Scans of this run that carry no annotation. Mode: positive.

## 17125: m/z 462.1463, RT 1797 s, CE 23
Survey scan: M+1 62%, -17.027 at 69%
strong (over 50%) at m/z 440.329	53.070	62.926	157.973	166.826.

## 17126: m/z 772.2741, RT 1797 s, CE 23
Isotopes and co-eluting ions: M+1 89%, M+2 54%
strong (over 50%) at m/z 292.935	605.974	255.975	457.165	157.042.

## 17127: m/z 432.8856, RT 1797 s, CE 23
strong (over 50%) at m/z 122.016	385.799	408.108	204.180	424.178	91.053.

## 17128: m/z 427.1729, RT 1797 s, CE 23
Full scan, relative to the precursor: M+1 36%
strong (over 50%) at m/z 427.175.
medium (15 to 50%) at m/z 231.173	68.889	96.017	108.101	144.974.

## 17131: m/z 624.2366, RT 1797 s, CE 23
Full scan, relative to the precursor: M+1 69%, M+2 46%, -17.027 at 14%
strong (over 50%) at m/z 295.104	600.357	239.094	583.936	68.903	341.057.

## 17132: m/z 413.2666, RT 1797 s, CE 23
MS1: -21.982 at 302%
strong (over 50%) at m/z 413.267.
medium (15 to 50%) at m/z 348.905	253.869	109.992	157.965.
weak (up to 15%) at m/z 156.195	201.238	298.110.

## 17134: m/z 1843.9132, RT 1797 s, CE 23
strong (over 50%) at m/z 893.118	745.725	356.556	319.079	544.952	316.224	475.355	221.556.

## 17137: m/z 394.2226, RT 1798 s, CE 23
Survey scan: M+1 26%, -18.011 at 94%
strong (over 50%) at m/z 73.959	254.161	265.219	124.034.

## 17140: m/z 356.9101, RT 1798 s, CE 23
strong (over 50%) at m/z 91.057	235.099	131.038	65.009	160.074.

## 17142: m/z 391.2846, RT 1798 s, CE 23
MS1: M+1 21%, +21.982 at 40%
strong (over 50%) at m/z 74.952	290.026	187.203	304.177.

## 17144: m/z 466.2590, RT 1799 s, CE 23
strong (over 50%) at m/z 57.941	203.152	310.872	170.873	54.009.

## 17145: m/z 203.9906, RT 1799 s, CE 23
strong (over 50%) at m/z 203.991.
medium (15 to 50%) at m/z 118.156.

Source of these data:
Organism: Homo sapiens
Acquired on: Thermo Orbitrap Exploris 240
Time: 24 hours post infection
Strain: HFF-hTERT fibroblasts
Material: cultured fibroblast cells
Treatment: HCMV infection (TB40/E-GFP)
Title: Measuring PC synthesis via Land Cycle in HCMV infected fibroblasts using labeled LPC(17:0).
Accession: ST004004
